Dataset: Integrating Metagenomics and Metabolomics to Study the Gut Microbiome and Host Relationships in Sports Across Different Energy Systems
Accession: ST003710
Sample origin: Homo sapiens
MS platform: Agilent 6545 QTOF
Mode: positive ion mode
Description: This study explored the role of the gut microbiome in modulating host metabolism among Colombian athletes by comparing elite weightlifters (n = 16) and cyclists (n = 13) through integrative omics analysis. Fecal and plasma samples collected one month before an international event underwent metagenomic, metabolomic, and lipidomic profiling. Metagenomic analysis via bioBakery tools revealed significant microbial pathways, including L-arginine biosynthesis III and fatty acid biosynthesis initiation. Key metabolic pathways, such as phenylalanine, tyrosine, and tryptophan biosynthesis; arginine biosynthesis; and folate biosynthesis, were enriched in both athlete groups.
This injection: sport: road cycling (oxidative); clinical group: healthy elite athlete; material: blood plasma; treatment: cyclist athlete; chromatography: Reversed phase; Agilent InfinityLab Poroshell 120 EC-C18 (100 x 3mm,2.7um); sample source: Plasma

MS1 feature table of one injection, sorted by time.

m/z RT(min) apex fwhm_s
504.345 17.97 2.6e3 21
101.958 17.97 2.2e3 24
77.039 17.97 1.7e3 39
730.648 17.97 1.6e3 8
903.480 17.97 1.6e3 19
800.644 17.97 1.6e3 11
911.512 17.97 1.5e3 13
87.937 17.99 5.6e3 16
91.940 17.99 2.7e3 13
326.788 17.99 2.3e3 10
243.884 17.99 1.9e3 19
635.459 17.99 1.7e3 15
824.578 17.99 1.6e3 8
1009.425 17.99 1.4e3 7
823.524 18.00 2.3e3 10
254.855 18.00 2.0e3 7
891.506 18.00 2.0e3 13
921.453 18.00 1.9e3 11
773.654 18.00 1.9e3 12
77.950 18.00 1.8e3 20
875.478 18.00 1.7e3 7
579.498 18.00 1.7e3 15
821.582 18.00 1.7e3 4
900.499 18.00 1.5e3 20
811.030 18.02 2.8e3 20
506.361 18.02 2.6e3 17
923.496 18.02 2.1e3 27
73.930 18.02 2.0e3 12
774.657 18.02 1.5e3 10
337.168 18.04 3.5e3 18
798.596 18.04 2.9e3 9
526.330 18.04 2.4e3 17
715.574 18.04 2.4e3 17
361.167 18.04 2.3e3 18
873.499 18.04 2.1e3 12
577.483 18.04 1.9e3 22
930.477 18.04 1.8e3 7
814.569 18.04 1.8e3 6
902.488 18.04 1.6e3 12
119.087 18.04 1.5e3 7
